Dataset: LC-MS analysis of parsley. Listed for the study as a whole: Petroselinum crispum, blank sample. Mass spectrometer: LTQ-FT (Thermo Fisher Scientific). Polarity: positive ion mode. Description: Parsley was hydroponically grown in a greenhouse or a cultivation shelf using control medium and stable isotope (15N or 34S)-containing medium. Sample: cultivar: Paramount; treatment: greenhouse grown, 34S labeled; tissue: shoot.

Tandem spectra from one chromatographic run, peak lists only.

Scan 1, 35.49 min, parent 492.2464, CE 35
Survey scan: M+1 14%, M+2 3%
+ [up to 4%] at m/z 483.5182, 475.0074, 474.0478, 466.0322, 447.3259, 330.2173, 329.2852, 189.0996.
++ [4 to 15%] at m/z 438.1084.
+++ [15 to 50%] at m/z 295.0519, 277.0454.
++++ [over 50%] at m/z 456.7226, 438.8846.

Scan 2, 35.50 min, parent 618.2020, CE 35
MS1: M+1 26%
++ [4 to 15%] at m/z 573.2003, 570.9742, 471.3664, 407.8950, 227.2295.
+++ [15 to 50%] at m/z 608.7298, 582.2454, 563.3794, 544.2418, 527.9472, 514.4175, 509.8874, 507.4474, 503.2913, 489.1878, 485.8765, 468.1868, 442.1982, 421.0934, 419.2182, 369.4575.
++++ [over 50%] at m/z 600.2222.

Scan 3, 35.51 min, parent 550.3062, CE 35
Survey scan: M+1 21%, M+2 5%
++++ [over 50%] at m/z 371.2026.

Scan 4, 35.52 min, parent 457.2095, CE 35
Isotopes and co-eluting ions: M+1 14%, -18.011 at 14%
++ [4 to 15%] at m/z 454.4400, 442.0085, 440.3789, 429.1752, 424.0658, 403.3955, 398.1937, 369.1547, 336.4012, 303.0804, 270.9688, 265.2865, 255.0798.
+++ [15 to 50%] at m/z 448.3915, 438.5285, 413.2718, 367.0441, 351.1569, 327.9273, 289.1578, 287.1876.
++++ [over 50%] at m/z 439.3713.

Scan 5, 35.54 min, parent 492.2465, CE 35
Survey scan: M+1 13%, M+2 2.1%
+ [up to 4%] at m/z 455.0184, 189.0095.
++ [4 to 15%] at m/z 474.2352, 438.0902.
+++ [15 to 50%] at m/z 456.1256, 277.0066.
++++ [over 50%] at m/z 456.9348, 438.8902, 295.1656.

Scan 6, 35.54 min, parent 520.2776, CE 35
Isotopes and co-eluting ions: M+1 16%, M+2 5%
+ [up to 4%] at m/z 456.2562.
++ [4 to 15%] at m/z 456.9690, 438.2992.
+++ [15 to 50%] at m/z 439.0643, 189.0425.
++++ [over 50%] at m/z 295.1494, 277.0226.

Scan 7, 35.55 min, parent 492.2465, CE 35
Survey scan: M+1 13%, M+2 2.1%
+ [up to 4%] at m/z 447.2359, 190.0292.
++ [4 to 15%] at m/z 475.2491.
+++ [15 to 50%] at m/z 456.9043, 439.5388, 438.7217, 296.1207, 295.0515, 278.0631, 277.0053.
++++ [over 50%] at m/z 457.9541, 440.1508.

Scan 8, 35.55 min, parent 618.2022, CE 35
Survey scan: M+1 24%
++ [4 to 15%] at m/z 583.0657, 582.2224, 564.2778, 555.7480, 552.2181, 519.4661, 503.1725, 485.2924, 479.8710, 437.3754, 405.2834, 349.1299, 302.1449, 293.2356.
+++ [15 to 50%] at m/z 525.2332, 502.1517, 486.1772, 471.3328, 456.0771, 426.1385, 420.8499.
++++ [over 50%] at m/z 600.4171.

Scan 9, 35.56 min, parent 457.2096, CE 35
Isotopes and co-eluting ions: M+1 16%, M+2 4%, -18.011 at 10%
++ [4 to 15%] at m/z 448.2904, 443.1170, 438.4334, 435.3051, 376.8077, 370.8578, 341.3812, 340.0254, 335.2007, 327.2763, 281.1004, 279.0755, 160.9650, 133.1082.
+++ [15 to 50%] at m/z 421.4261, 413.9284, 413.1134, 334.2861, 295.2211, 289.1844, 277.0070.
++++ [over 50%] at m/z 439.1227.

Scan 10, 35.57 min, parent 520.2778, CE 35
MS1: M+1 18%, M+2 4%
++ [4 to 15%] at m/z 456.8076.
+++ [15 to 50%] at m/z 438.8747, 189.1423.
++++ [over 50%] at m/z 295.0665, 277.0229.

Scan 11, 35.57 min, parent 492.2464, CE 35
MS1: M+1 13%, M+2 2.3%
+ [up to 4%] at m/z 437.1874, 431.4255, 364.2438, 331.2522, 190.1580.
++ [4 to 15%] at m/z 475.2836, 439.1868, 438.1644, 277.0766.
+++ [15 to 50%] at m/z 457.0070, 296.1914, 295.1627, 278.0676.
++++ [over 50%] at m/z 457.8515, 439.9672.

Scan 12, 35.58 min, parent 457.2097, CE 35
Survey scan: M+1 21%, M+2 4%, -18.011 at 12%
+ [up to 4%] at m/z 341.2321, 300.2203, 133.1167, 130.1258.
++ [4 to 15%] at m/z 448.8249, 440.0105, 413.3975, 410.8410, 395.6608, 350.3483, 339.1624, 334.9092, 334.0061, 307.0591, 261.1503, 231.1216, 189.1875.
+++ [15 to 50%] at m/z 324.9903, 288.9207, 277.0592.
++++ [over 50%] at m/z 438.9110, 295.2342.

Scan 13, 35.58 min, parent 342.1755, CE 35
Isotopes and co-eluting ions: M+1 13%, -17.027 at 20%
+ [up to 4%] at m/z 323.8744, 323.1170, 279.1268, 180.0391, 179.0184.
++ [4 to 15%] at m/z 162.9564.
++++ [over 50%] at m/z 297.0746.

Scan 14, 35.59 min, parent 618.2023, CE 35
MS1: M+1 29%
++ [4 to 15%] at m/z 578.1935, 560.1276, 524.2362, 492.3082, 488.2793, 455.3994, 454.3684, 453.4833, 451.0778, 378.4630, 368.0923, 296.9525, 247.0665.
+++ [15 to 50%] at m/z 599.3578, 515.3375, 502.3731, 489.3593, 486.2182, 485.1211, 407.3298.
++++ [over 50%] at m/z 600.3064, 456.2144.

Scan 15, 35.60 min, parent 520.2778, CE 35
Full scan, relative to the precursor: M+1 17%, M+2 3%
++ [4 to 15%] at m/z 456.8904.
+++ [15 to 50%] at m/z 438.8637, 188.9882.
++++ [over 50%] at m/z 295.1006, 277.0637.

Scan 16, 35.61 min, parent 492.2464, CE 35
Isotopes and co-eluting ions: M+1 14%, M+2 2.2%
+ [up to 4%] at m/z 361.2558, 331.0379, 189.1911.
++ [4 to 15%] at m/z 475.4893, 474.7617, 457.1070, 438.7367, 276.9553.
+++ [15 to 50%] at m/z 296.1478, 295.2585, 278.0818.
++++ [over 50%] at m/z 457.9221, 439.8556.

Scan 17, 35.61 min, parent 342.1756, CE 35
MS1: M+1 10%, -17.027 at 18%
+ [up to 4%] at m/z 279.0879, 180.0721.
++ [4 to 15%] at m/z 324.1088, 179.0698, 117.0642.
+++ [15 to 50%] at m/z 163.0014.
++++ [over 50%] at m/z 324.7454, 297.0849.

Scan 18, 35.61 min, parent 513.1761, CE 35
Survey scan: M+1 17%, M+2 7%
++ [4 to 15%] at m/z 477.1692, 351.2766, 349.2413.
+++ [15 to 50%] at m/z 350.2733.
++++ [over 50%] at m/z 495.1710.

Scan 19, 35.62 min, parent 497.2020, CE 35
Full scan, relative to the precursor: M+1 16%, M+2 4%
+ [up to 4%] at m/z 191.1874.
++ [4 to 15%] at m/z 480.2597, 335.2105, 317.2164.
+++ [15 to 50%] at m/z 461.2815.
++++ [over 50%] at m/z 479.2763.

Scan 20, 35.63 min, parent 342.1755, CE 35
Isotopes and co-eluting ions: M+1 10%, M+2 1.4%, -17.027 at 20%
+ [up to 4%] at m/z 180.1376, 179.0202.
++ [4 to 15%] at m/z 323.8925, 279.1568, 162.9104.
+++ [15 to 50%] at m/z 314.3639.
++++ [over 50%] at m/z 297.0796.

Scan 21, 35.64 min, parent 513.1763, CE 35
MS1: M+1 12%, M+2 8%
++ [4 to 15%] at m/z 477.2404, 351.2129, 350.2567, 349.1685.
++++ [over 50%] at m/z 495.2788.

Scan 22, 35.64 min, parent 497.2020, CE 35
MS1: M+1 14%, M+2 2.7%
+ [up to 4%] at m/z 191.2045.
++ [4 to 15%] at m/z 480.2535, 335.1792, 317.2317.
+++ [15 to 50%] at m/z 461.2391.
++++ [over 50%] at m/z 479.2460.

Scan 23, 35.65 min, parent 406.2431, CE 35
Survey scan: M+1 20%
++ [4 to 15%] at m/z 329.3694, 320.2841, 184.0417.
+++ [15 to 50%] at m/z 370.2723, 363.9651, 350.0663, 346.2520, 344.0192, 297.9759, 285.2511, 255.1356, 253.1778, 242.1006, 210.0018.
++++ [over 50%] at m/z 389.2523, 388.4056, 379.2425, 362.3183, 301.3280, 244.0977.

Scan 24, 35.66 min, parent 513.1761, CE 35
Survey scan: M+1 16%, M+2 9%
+ [up to 4%] at m/z 471.9431, 349.2684.
++ [4 to 15%] at m/z 477.3151, 351.2804, 350.2639.
++++ [over 50%] at m/z 495.1464.

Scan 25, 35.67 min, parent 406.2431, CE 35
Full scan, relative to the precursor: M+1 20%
++ [4 to 15%] at m/z 347.8833.
+++ [15 to 50%] at m/z 389.4008, 381.9165, 370.1144, 363.3277, 360.2502, 349.4232, 346.3548, 337.3061, 323.1237, 301.0464, 299.2559, 289.2266, 255.2175, 247.0802, 228.2774.
++++ [over 50%] at m/z 388.3317, 379.1671, 362.0955, 311.1876, 244.1895, 164.1227.

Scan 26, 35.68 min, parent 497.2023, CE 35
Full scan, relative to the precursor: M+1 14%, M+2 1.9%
+ [up to 4%] at m/z 191.1565.
++ [4 to 15%] at m/z 480.2656, 335.1449, 317.1986.
+++ [15 to 50%] at m/z 461.2426.
++++ [over 50%] at m/z 479.2454.

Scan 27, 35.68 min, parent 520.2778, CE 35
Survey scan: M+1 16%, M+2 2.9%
+ [up to 4%] at m/z 475.0060, 403.9049.
++ [4 to 15%] at m/z 457.7736, 439.0171, 422.1295.
+++ [15 to 50%] at m/z 439.9035, 295.0848, 190.1424, 188.9972.
++++ [over 50%] at m/z 296.1121, 278.0649, 277.0305.

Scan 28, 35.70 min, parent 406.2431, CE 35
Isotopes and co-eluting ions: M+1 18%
++ [4 to 15%] at m/z 389.1952, 364.2305, 361.3428, 351.1185, 346.6971, 337.2159, 336.0483, 324.3683, 321.0523, 311.2408, 299.3159, 198.0772, 165.0915, 158.0412.
+++ [15 to 50%] at m/z 379.2467, 365.3111, 348.1501, 244.0870, 243.2495.
++++ [over 50%] at m/z 388.4600.

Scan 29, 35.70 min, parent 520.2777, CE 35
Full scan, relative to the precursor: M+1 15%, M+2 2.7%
++ [4 to 15%] at m/z 458.0382, 457.1493, 439.3197, 438.7095.
+++ [15 to 50%] at m/z 440.0434, 295.0560, 190.1372, 189.0438.
++++ [over 50%] at m/z 296.1185, 278.1143, 277.0182.

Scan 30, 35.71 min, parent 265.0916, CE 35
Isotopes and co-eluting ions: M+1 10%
+ [up to 4%] at m/z 150.0759, 149.0708, 113.9788.
++ [4 to 15%] at m/z 237.8985, 237.0988, 236.1915, 221.0394, 219.7619, 219.0571, 205.2291, 186.9255, 172.0752, 171.1795, 159.9545, 152.1195, 145.1354, 130.0338, 111.0062.
+++ [15 to 50%] at m/z 229.0675, 146.1822, 132.1406.
++++ [over 50%] at m/z 247.1534.

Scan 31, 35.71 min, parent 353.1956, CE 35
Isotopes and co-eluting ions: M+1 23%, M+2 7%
+ [up to 4%] at m/z 209.1604, 135.0969, 118.9839, 111.0816.
++ [4 to 15%] at m/z 336.1698, 173.1084.
+++ [15 to 50%] at m/z 335.0712.
++++ [over 50%] at m/z 191.1220.

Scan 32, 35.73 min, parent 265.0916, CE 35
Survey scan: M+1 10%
+ [up to 4%] at m/z 220.2320, 215.9518, 178.0598, 134.8436, 112.9557.
++ [4 to 15%] at m/z 248.9445, 237.2680, 209.1287, 199.2520, 188.2304, 185.2259, 181.1951, 174.9503, 155.9407, 145.1647, 118.0220, 96.9966, 86.0612.
+++ [15 to 50%] at m/z 229.0530, 132.1418.
++++ [over 50%] at m/z 247.2371.

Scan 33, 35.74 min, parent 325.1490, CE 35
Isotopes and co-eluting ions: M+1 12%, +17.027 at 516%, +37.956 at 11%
+ [up to 4%] at m/z 308.1536, 212.0085, 163.0174.
++ [4 to 15%] at m/z 306.9870.
++++ [over 50%] at m/z 269.1802, 268.1430.

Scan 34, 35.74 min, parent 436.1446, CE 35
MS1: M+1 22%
+++ [15 to 50%] at m/z 407.2779, 369.3365, 364.0599, 354.0518, 349.3498, 334.9254, 323.3072, 317.2753, 316.0255, 303.2562, 296.1529, 289.9986, 284.3076, 276.9912, 265.8341, 257.9803, 206.2078.
++++ [over 50%] at m/z 418.2424, 417.3976, 391.1844, 304.7758, 265.0664.

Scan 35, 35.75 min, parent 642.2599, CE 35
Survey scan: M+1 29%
+ [up to 4%] at m/z 633.4119, 606.2198, 579.1505, 511.4528, 482.5460, 462.3431, 422.3870, 393.0186, 301.1286, 300.1371, 225.1929.
++ [4 to 15%] at m/z 624.4554, 615.3065, 481.1802, 341.1367, 319.3209, 287.0193, 250.1434.
+++ [15 to 50%] at m/z 600.1432, 480.1758, 348.1110.
++++ [over 50%] at m/z 510.1365.

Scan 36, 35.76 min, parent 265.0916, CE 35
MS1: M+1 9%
+ [up to 4%] at m/z 249.1092.
++ [4 to 15%] at m/z 237.1173, 234.9260, 219.1768, 204.8850, 191.0719, 188.1594, 174.0459, 171.9789, 161.0500, 149.0023, 146.0452, 121.0082, 115.0201, 102.9048, 96.9447.
+++ [15 to 50%] at m/z 177.1357, 144.8770, 132.1399, 117.9687.
++++ [over 50%] at m/z 247.1792, 228.9629.

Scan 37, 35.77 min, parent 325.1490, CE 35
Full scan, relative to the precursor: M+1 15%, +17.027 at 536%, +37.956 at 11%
+ [up to 4%] at m/z 212.0642.
++ [4 to 15%] at m/z 163.0382.
+++ [15 to 50%] at m/z 307.0433, 269.1920.
++++ [over 50%] at m/z 268.2108.

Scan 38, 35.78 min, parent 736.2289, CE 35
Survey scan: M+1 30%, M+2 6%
++ [4 to 15%] at m/z 692.4268, 691.7950, 616.2374, 615.5235, 560.2855, 538.5260, 487.0819, 454.3850, 418.3299, 412.2188, 350.8546, 310.0822.
+++ [15 to 50%] at m/z 718.4694, 717.8194, 661.3799, 607.5638, 606.2846, 573.2552, 492.1829, 369.3448, 301.0016.
++++ [over 50%] at m/z 574.1492.

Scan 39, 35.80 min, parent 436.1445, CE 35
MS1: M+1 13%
++ [4 to 15%] at m/z 391.1514, 175.1948.
+++ [15 to 50%] at m/z 417.4562, 400.4688, 390.1999, 379.2590, 353.0129, 333.9383, 307.2742, 298.2017, 275.1274, 273.9755, 261.3065, 258.2816, 247.1348, 196.1388, 158.1728, 135.9906, 130.9663.
++++ [over 50%] at m/z 418.3138, 264.8773, 228.8855.

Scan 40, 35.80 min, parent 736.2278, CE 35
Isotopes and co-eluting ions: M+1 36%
++ [4 to 15%] at m/z 647.2767, 642.7492, 610.4255, 603.2006, 526.1985, 515.7563, 484.4154, 385.9691, 369.3462, 306.2053, 287.1555.
+++ [15 to 50%] at m/z 718.3216, 717.5493, 708.6878, 699.3924, 689.5124, 682.4479, 646.2521, 636.4946, 607.4480, 603.9587.
++++ [over 50%] at m/z 574.1828.

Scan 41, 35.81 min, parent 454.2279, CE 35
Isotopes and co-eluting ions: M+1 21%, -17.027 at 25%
++ [4 to 15%] at m/z 439.2457, 424.4769, 419.1787, 418.2372, 409.8677, 408.3665, 322.0252, 320.2496, 291.3645, 273.0952, 267.2987, 265.0769, 248.8617, 211.0880, 159.9571.
+++ [15 to 50%] at m/z 437.1549, 333.1693, 317.0870, 292.2831, 285.2674, 164.9952.
++++ [over 50%] at m/z 436.1818.

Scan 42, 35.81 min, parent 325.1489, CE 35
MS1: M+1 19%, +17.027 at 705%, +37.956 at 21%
++ [4 to 15%] at m/z 307.0578, 212.0424.
++++ [over 50%] at m/z 269.1761, 268.1743.

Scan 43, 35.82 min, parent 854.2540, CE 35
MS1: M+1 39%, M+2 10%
++ [4 to 15%] at m/z 560.5278.
+++ [15 to 50%] at m/z 836.4394, 793.5737, 725.3171, 722.1854, 704.4714, 692.2783, 689.6461, 671.3731, 638.1917, 599.2038, 578.3499, 559.2534, 498.1313, 353.1879.
++++ [over 50%] at m/z 841.9938.

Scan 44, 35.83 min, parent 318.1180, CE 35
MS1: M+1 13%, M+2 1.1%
+ [up to 4%] at m/z 290.2645, 276.2367, 272.9775, 256.3011, 197.0471, 161.1389, 146.1000.
++ [4 to 15%] at m/z 283.1818, 282.2622, 274.1781, 258.0798, 180.1471, 156.0827.
+++ [15 to 50%] at m/z 272.1137.
++++ [over 50%] at m/z 138.9802.

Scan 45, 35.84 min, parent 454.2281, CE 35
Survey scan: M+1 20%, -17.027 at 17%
++ [4 to 15%] at m/z 437.4615, 417.7041, 400.9419, 389.7415, 380.2824, 367.3427, 364.3350, 349.1981, 320.8926, 309.1722, 301.1664, 253.0287, 235.2646, 230.8239, 159.9610, 153.0142.
+++ [15 to 50%] at m/z 445.4855, 410.4191, 335.2758, 321.9929, 292.0914.
++++ [over 50%] at m/z 436.1167.

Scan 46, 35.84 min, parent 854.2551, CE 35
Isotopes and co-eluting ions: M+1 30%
+++ [15 to 50%] at m/z 731.1583, 722.5872, 674.0395, 642.2111, 605.5682, 560.3964, 545.5260, 437.2471, 423.1100, 340.2109.
++++ [over 50%] at m/z 836.1381, 697.2444, 667.9354.

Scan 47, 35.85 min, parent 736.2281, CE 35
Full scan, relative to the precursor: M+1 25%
+++ [15 to 50%] at m/z 710.3303, 709.5375, 706.1973, 692.0192, 643.9180, 607.2407, 568.0123, 560.4197, 558.2844, 556.4775, 533.4040, 525.1151, 514.5833, 473.0569, 452.8957, 394.2249, 391.0607, 369.0477, 358.3676.
++++ [over 50%] at m/z 718.2123, 603.8535, 303.1963.

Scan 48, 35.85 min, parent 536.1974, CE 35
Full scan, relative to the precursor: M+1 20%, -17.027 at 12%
++ [4 to 15%] at m/z 506.4622, 492.2285, 432.6647, 407.2386, 405.3884, 380.8342, 357.1159, 356.1245, 288.1042, 270.0947, 248.7567, 230.8489, 218.9664, 162.8001.
+++ [15 to 50%] at m/z 373.9958, 350.9301, 344.8732, 328.1750, 327.2753.
++++ [over 50%] at m/z 518.3483, 386.7340, 363.1468.

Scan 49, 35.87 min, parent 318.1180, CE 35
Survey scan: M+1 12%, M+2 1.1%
+ [up to 4%] at m/z 309.1976, 224.1491, 215.9724, 197.0694.
++ [4 to 15%] at m/z 289.8885, 283.1272, 272.1168, 258.0528, 156.1053.
+++ [15 to 50%] at m/z 300.2076.
++++ [over 50%] at m/z 300.8312, 139.0069.

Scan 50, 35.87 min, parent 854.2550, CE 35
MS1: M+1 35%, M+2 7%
+++ [15 to 50%] at m/z 722.1988, 691.4418, 670.4351, 611.0373, 436.1883, 425.1762, 417.3950, 415.0499, 377.0180, 371.3429, 330.1401.
++++ [over 50%] at m/z 836.5517, 740.7434, 674.1191, 614.0531, 560.3340.

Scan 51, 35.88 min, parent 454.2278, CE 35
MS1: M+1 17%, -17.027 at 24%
++ [4 to 15%] at m/z 440.8755, 418.3799, 411.3803, 394.3287, 391.7750, 313.8702, 302.1197, 215.1211, 206.9185, 206.0049.
+++ [15 to 50%] at m/z 437.1857, 432.1780, 419.2740, 409.2208, 408.1599, 374.4548, 335.0853, 299.0367, 272.3131, 134.1456.
++++ [over 50%] at m/z 436.3129, 292.2777.

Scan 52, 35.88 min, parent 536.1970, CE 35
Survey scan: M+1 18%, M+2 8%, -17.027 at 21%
++ [4 to 15%] at m/z 526.4441, 501.3276, 500.1092, 438.3693, 407.2977, 392.1735, 345.1032, 330.0930, 286.0992, 249.1897, 221.1517, 203.1046.
+++ [15 to 50%] at m/z 518.3325, 356.0876, 329.2191, 270.1799, 218.9387.
++++ [over 50%] at m/z 386.8004, 363.1645, 350.8854, 328.3107, 327.1085.

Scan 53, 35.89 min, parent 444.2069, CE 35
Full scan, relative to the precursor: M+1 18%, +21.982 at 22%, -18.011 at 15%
+ [up to 4%] at m/z 427.1093, 425.1804, 408.1227, 398.2464, 209.1562, 207.1486, 195.1768, 144.8922, 133.0728.
++ [4 to 15%] at m/z 320.3107, 302.7002, 235.0098, 190.9591, 177.1604, 162.8848.
+++ [15 to 50%] at m/z 426.3912, 320.9413, 279.0016, 251.0593, 148.0770.
++++ [over 50%] at m/z 338.9026, 297.0966.

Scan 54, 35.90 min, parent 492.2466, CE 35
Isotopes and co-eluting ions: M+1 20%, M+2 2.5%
++ [4 to 15%] at m/z 483.7182, 475.4509, 454.4620, 447.3080, 433.9729, 422.2721, 416.2669, 360.1437, 356.2378, 335.2807, 310.1517, 233.0963, 169.8312.
+++ [15 to 50%] at m/z 457.1795, 438.4189, 363.0375, 330.2322, 276.9496.
++++ [over 50%] at m/z 474.1972, 456.5551, 439.0776, 295.1360.

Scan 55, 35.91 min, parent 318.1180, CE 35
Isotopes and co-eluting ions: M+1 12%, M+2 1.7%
+ [up to 4%] at m/z 283.1479, 259.3132, 248.0132, 156.0519, 126.0868, 110.9689, 98.8521.
++ [4 to 15%] at m/z 308.8506, 282.2000, 276.3033, 274.1236, 272.1563, 258.0970, 255.9739, 255.0365, 254.0129, 240.1913, 151.1898, 120.8727.
+++ [15 to 50%] at m/z 300.9510.
++++ [over 50%] at m/z 300.1394, 138.9997.

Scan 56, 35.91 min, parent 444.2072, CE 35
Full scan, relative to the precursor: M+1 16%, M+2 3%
+ [up to 4%] at m/z 341.3146, 282.0240, 177.0728, 159.1051, 133.0931.
++ [4 to 15%] at m/z 425.7283, 302.7829, 289.8423, 279.0560, 191.0566, 175.0420, 163.0352, 146.8628, 145.0921.
+++ [15 to 50%] at m/z 426.4115, 338.3691, 320.0926, 251.0383, 147.9059.
++++ [over 50%] at m/z 339.0266, 320.8542, 297.0693.

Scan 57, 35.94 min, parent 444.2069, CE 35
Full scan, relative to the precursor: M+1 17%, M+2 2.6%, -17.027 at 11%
+ [up to 4%] at m/z 398.2060, 355.1833, 175.0768, 133.0679.
++ [4 to 15%] at m/z 427.1997, 425.3753, 407.7044, 302.8716, 279.0178, 251.0421, 190.9727, 177.0041, 162.9016, 147.9857, 144.8370.
+++ [15 to 50%] at m/z 426.4807, 297.1496.
++++ [over 50%] at m/z 338.8354, 320.8961.

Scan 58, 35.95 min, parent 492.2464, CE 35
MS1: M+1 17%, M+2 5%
++ [4 to 15%] at m/z 482.8831, 464.4057, 393.8720, 380.2794, 370.8120, 364.4299, 363.1629, 345.2352, 331.1288, 324.3105, 323.0000, 263.2431.
+++ [15 to 50%] at m/z 473.7261, 456.4854, 346.3825, 330.2413, 310.0369, 276.9963.
++++ [over 50%] at m/z 474.5015, 457.1771, 438.7772, 295.1763.

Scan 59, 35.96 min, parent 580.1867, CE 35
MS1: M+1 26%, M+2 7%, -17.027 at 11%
++ [4 to 15%] at m/z 509.1082, 417.1386, 404.0925, 386.7410, 367.9193, 315.1100, 302.9229, 260.9833, 249.0680, 211.1046, 204.9602, 201.0540, 187.0320.
+++ [15 to 50%] at m/z 424.7797, 406.9792, 389.1406, 247.0867, 231.0163, 229.0419.
++++ [over 50%] at m/z 369.0325, 351.0761, 333.0818.

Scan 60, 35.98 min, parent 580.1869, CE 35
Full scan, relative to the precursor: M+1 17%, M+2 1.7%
++ [4 to 15%] at m/z 424.3611, 417.1639, 404.0759, 320.8655, 302.8566, 285.0573, 279.0787, 211.0414, 205.0433, 201.0982, 189.0480.
+++ [15 to 50%] at m/z 425.0224, 389.0213, 351.0934, 315.1138, 248.8958, 247.0893, 230.9834, 229.0991.
++++ [over 50%] at m/z 406.9002, 368.9432, 333.1091.

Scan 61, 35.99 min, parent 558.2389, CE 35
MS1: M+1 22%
++ [4 to 15%] at m/z 548.7960, 545.5947, 539.4859, 522.1926, 520.1181, 516.2277, 514.4986, 513.2518, 512.2906, 510.1262, 487.2010, 477.2494, 426.1212, 383.9755, 307.1551.
+++ [15 to 50%] at m/z 540.3126, 505.3166, 396.2664, 342.9639, 325.1067.
++++ [over 50%] at m/z 379.1701, 360.9924.

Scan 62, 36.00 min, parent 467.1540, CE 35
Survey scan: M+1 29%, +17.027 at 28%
++ [4 to 15%] at m/z 437.1537, 431.1856, 425.1083, 419.4232, 412.0335, 403.0568, 364.1780, 321.1089, 318.1968, 317.1822, 312.0185, 297.0730, 285.0552, 239.1007, 217.2717, 211.0672, 198.1994.
+++ [15 to 50%] at m/z 448.1765, 335.1366, 305.2648.
++++ [over 50%] at m/z 450.2191, 449.2888.

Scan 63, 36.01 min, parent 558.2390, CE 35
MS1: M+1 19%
++ [4 to 15%] at m/z 539.5361, 522.4869, 504.9557, 470.3314, 415.3013, 407.4473, 391.0743, 372.1064, 365.1458, 343.2396, 325.1243, 273.0237, 255.0692, 229.2351, 202.9232.
+++ [15 to 50%] at m/z 540.4116, 492.4637, 475.0049, 425.0220.
++++ [over 50%] at m/z 396.2933, 378.7021, 360.8903.
